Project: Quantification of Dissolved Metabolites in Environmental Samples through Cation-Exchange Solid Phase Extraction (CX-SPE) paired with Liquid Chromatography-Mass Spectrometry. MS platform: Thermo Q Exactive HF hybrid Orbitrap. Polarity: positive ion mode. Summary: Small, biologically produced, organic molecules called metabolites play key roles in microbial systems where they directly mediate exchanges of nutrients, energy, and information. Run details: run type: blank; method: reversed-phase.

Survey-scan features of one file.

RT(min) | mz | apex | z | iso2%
6.99 | 246.243 | 7.8e4 | - | -
7.00 | 235.097 | 8.1e4 | - | -
7.01 | 163.112 | 4.3e5 | 1 | -
7.01 | 300.196 | 2.1e5 | 1 | -
7.02 | 188.107 | 1.5e5 | - | -
7.02 | 188.564 | 3.8e5 | - | -
7.02 | 302.139 | 1.0e5 | - | -
7.03 | 438.084 | 3.1e5 | 1 | 9
7.04 | 273.113 | 8.4e4 | - | -
7.05 | 394.112 | 7.1e4 | - | -
7.05 | 163.076 | 4.8e5 | 1 | -
7.05 | 284.186 | 2.8e5 | 1 | -
7.05 | 205.123 | 1.6e5 | - | -
7.05 | 231.102 | 1.2e5 | - | -
7.06 | 239.128 | 4.5e5 | 1 | -
7.06 | 189.091 | 4.0e5 | 1 | -
7.06 | 209.100 | 2.8e5 | 1 | -
7.06 | 291.069 | 1.3e5 | - | -
7.06 | 109.102 | 9.7e4 | - | -
7.06 | 155.107 | 9.7e4 | - | -
7.06 | 277.144 | 9.5e4 | - | -
7.06 | 187.112 | 8.5e4 | - | -
7.07 | 207.102 | 9.3e4 | - | -
7.07 | 202.123 | 8.9e4 | - | -
7.07 | 303.069 | 8.3e4 | - | -
7.07 | 265.126 | 7.6e4 | - | -
7.07 | 348.127 | 7.5e4 | - | -
7.07 | 298.157 | 2.7e5 | 1 | -
7.07 | 217.089 | 1.4e5 | - | -
7.07 | 249.149 | 7.5e4 | - | -
7.08 | 109.023 | 2.9e5 | - | -
7.08 | 157.123 | 1.6e5 | - | -
7.08 | 241.141 | 1.1e5 | - | -
7.08 | 227.071 | 8.0e4 | - | -
7.08 | 284.962 | 6.9e4 | - | -
7.08 | 286.959 | 6.8e4 | - | -
7.09 | 188.564 | 4.2e5 | - | -
7.09 | 191.107 | 4.0e5 | 1 | -
7.09 | 219.102 | 2.0e5 | 1 | -
7.09 | 229.069 | 1.4e5 | - | -
7.09 | 223.115 | 7.8e4 | - | -
7.09 | 213.131 | 7.6e4 | - | -
7.10 | 233.111 | 2.2e5 | - | -
7.10 | 428.117 | 2.1e5 | 1 | -
7.10 | 490.064 | 1.2e5 | - | -
7.10 | 299.092 | 1.1e5 | - | -
7.10 | 393.080 | 1.0e5 | - | -
7.11 | 361.144 | 7.5e4 | - | -
7.11 | 95.044 | 1.5e5 | - | -
7.12 | 349.259 | 7.9e4 | - | -
7.13 | 219.138 | 1.4e5 | - | -
7.13 | 282.207 | 1.1e5 | - | -
7.14 | 233.154 | 9.8e4 | - | -
7.16 | 273.089 | 1.0e5 | - | -
7.18 | 178.123 | 1.5e5 | - | -
7.18 | 278.118 | 1.4e5 | 1 | -
7.18 | 124.041 | 1.4e5 | - | -
7.18 | 243.102 | 9.1e4 | - | -
7.18 | 175.112 | 8.5e4 | - | -
7.18 | 217.123 | 8.1e4 | - | -
7.18 | 201.560 | 1.0e5 | - | -
7.18 | 269.118 | 7.3e4 | - | -
7.19 | 221.117 | 1.1e5 | - | -
7.19 | 203.107 | 5.0e5 | 1 | -
7.19 | 260.129 | 8.9e4 | - | -
7.19 | 186.092 | 6.6e4 | - | -
7.20 | 256.046 | 1.5e5 | - | -
7.20 | 226.144 | 1.1e5 | - | -
7.20 | 188.543 | 9.7e4 | - | -
7.20 | 336.160 | 2.3e5 | 1 | -
7.21 | 190.123 | 1.2e5 | - | -
7.21 | 299.128 | 7.0e4 | - | -
7.21 | 211.079 | 2.0e5 | - | -
7.21 | 337.144 | 1.9e5 | 1 | -
7.21 | 189.589 | 1.9e5 | 2 | -
7.22 | 153.128 | 1.7e5 | - | -
7.22 | 296.117 | 9.1e4 | - | -
7.22 | 300.196 | 7.2e4 | - | -
7.22 | 217.144 | 4.1e5 | - | -
7.22 | 227.071 | 3.9e5 | 1 | -
7.22 | 212.165 | 3.1e5 | 1 | -
7.22 | 169.076 | 2.5e5 | 2 | -
7.22 | 230.175 | 2.4e5 | - | -
7.22 | 199.133 | 2.0e5 | - | -
7.22 | 135.117 | 1.0e5 | - | -
7.22 | 165.128 | 9.5e4 | - | -
7.22 | 249.091 | 7.3e4 | - | -
7.22 | 317.139 | 6.8e4 | - | -
7.22 | 228.106 | 6.7e4 | - | -
7.23 | 440.153 | 4.7e5 | 1 | -
7.23 | 405.116 | 4.6e5 | 1 | -
7.23 | 194.552 | 1.9e5 | 2 | -
7.23 | 244.170 | 1.6e5 | - | -
7.24 | 502.101 | 8.6e4 | - | -
7.24 | 111.537 | 8.5e4 | - | -
7.24 | 193.086 | 8.1e4 | - | -
7.24 | 215.107 | 4.3e5 | 1 | -
7.24 | 518.096 | 3.0e5 | 1 | -
7.24 | 235.097 | 2.1e5 | 1 | -
7.24 | 461.104 | 1.4e5 | - | -
7.25 | 271.079 | 1.2e5 | - | -
7.25 | 273.148 | 6.8e4 | - | -
7.25 | 183.138 | 9.7e4 | - | -
7.25 | 123.117 | 6.7e4 | - | -
7.26 | 364.191 | 1.8e5 | - | -
7.26 | 260.114 | 1.2e5 | - | -
7.27 | 204.139 | 8.7e4 | - | -
7.27 | 186.557 | 1.3e5 | - | -
7.27 | 235.115 | 1.2e5 | - | -
7.28 | 188.564 | 3.6e5 | - | -
7.28 | 277.180 | 1.2e5 | - | -
7.28 | 217.086 | 8.6e4 | - | -
7.28 | 207.084 | 4.5e5 | 1 | -
7.29 | 210.092 | 3.8e5 | 1 | -
7.30 | 225.095 | 1.1e5 | - | -
7.30 | 209.100 | 8.7e4 | - | -
7.30 | 345.080 | 6.8e4 | - | -
7.31 | 106.029 | 8.3e4 | - | -
7.31 | 171.006 | 2.2e5 | - | -
7.31 | 220.079 | 1.3e5 | - | -
7.31 | 320.165 | 1.2e5 | - | -
7.32 | 257.027 | 4.0e5 | 1 | -
7.32 | 239.016 | 2.2e5 | 1 | -
7.32 | 281.081 | 1.3e5 | - | -
7.32 | 223.064 | 1.8e5 | - | -
7.33 | 181.122 | 2.4e5 | 1 | -
7.33 | 381.204 | 1.1e5 | - | -
7.33 | 94.546 | 1.2e5 | - | -
7.33 | 181.041 | 7.0e4 | - | -
7.34 | 227.107 | 1.7e5 | 1 | -
7.34 | 272.165 | 7.6e4 | - | -
7.34 | 312.196 | 1.7e5 | - | -
7.35 | 177.091 | 3.2e5 | 1 | -
7.35 | 157.123 | 1.1e5 | - | -
7.36 | 199.566 | 1.2e5 | - | -
7.36 | 168.010 | 7.8e4 | - | -
7.37 | 215.558 | 2.3e5 | 2 | -
7.37 | 229.086 | 2.0e5 | - | -
7.38 | 251.071 | 3.8e5 | 1 | -
7.38 | 245.118 | 1.5e5 | 1 | -
7.38 | 142.034 | 1.5e5 | - | -
7.38 | 208.079 | 6.7e4 | - | -
7.38 | 189.091 | 4.4e5 | 1 | -
7.38 | 269.081 | 3.0e5 | 1 | -
7.39 | 376.155 | 1.1e5 | 1 | -
7.39 | 393.116 | 7.5e4 | - | -
7.39 | 191.107 | 2.1e5 | - | -
7.39 | 207.102 | 1.1e5 | - | -
7.40 | 223.115 | 3.6e5 | 1 | -
7.40 | 183.138 | 8.5e4 | - | -
7.41 | 214.943 | 6.9e4 | - | -
7.41 | 225.030 | 1.3e5 | - | -
7.41 | 140.015 | 7.5e4 | - | -
7.44 | 219.102 | 4.7e5 | 1 | -
7.44 | 188.564 | 4.1e5 | - | -
7.44 | 277.155 | 2.4e5 | 1 | -
7.44 | 183.084 | 6.7e4 | - | -
7.45 | 291.159 | 1.1e5 | - | -
7.45 | 298.144 | 8.7e4 | - | -
7.45 | 181.090 | 1.3e5 | - | -
7.45 | 271.097 | 9.8e4 | - | -
7.45 | 249.185 | 7.5e4 | - | -
7.46 | 249.113 | 3.9e5 | 1 | -
7.46 | 237.095 | 1.3e5 | - | -
7.47 | 231.077 | 2.6e5 | 1 | -
7.47 | 223.097 | 1.8e5 | - | -
7.47 | 196.017 | 3.1e5 | - | -
7.47 | 183.079 | 9.6e4 | - | -
7.48 | 232.170 | 2.8e5 | - | -
7.48 | 198.176 | 2.0e5 | - | -
7.48 | 295.173 | 1.3e5 | - | -
7.48 | 217.089 | 1.3e5 | - | -
7.48 | 422.197 | 8.3e4 | - | -
7.48 | 259.097 | 7.5e4 | - | -
7.49 | 188.564 | 3.9e5 | - | -
7.49 | 350.176 | 1.8e5 | - | -
7.49 | 289.144 | 8.7e4 | - | -
7.49 | 140.021 | 3.9e5 | - | -
7.49 | 143.011 | 2.2e5 | - | -
7.49 | 181.123 | 1.4e5 | - | -
7.50 | 299.128 | 1.2e5 | - | -
7.50 | 283.097 | 9.9e4 | - | -
7.50 | 199.615 | 9.8e4 | - | -
7.50 | 271.079 | 8.8e4 | - | -
7.50 | 271.133 | 8.8e4 | - | -
7.50 | 281.118 | 8.7e4 | - | -
7.50 | 218.152 | 5.0e5 | 1 | -
7.50 | 179.102 | 3.0e5 | 2 | -
7.50 | 197.167 | 2.0e5 | - | -
7.50 | 203.107 | 1.3e5 | - | -
7.50 | 166.065 | 1.2e5 | - | -
7.50 | 165.068 | 1.1e5 | - | -
7.50 | 181.068 | 9.2e4 | - | -
7.51 | 188.564 | 4.1e5 | - | -
7.51 | 259.179 | 3.1e5 | 1 | -
7.51 | 157.029 | 1.3e5 | - | -
7.51 | 124.041 | 1.3e5 | - | -
7.51 | 143.061 | 1.0e5 | - | -
7.51 | 215.147 | 1.0e5 | - | -
7.51 | 222.510 | 9.1e4 | - | -
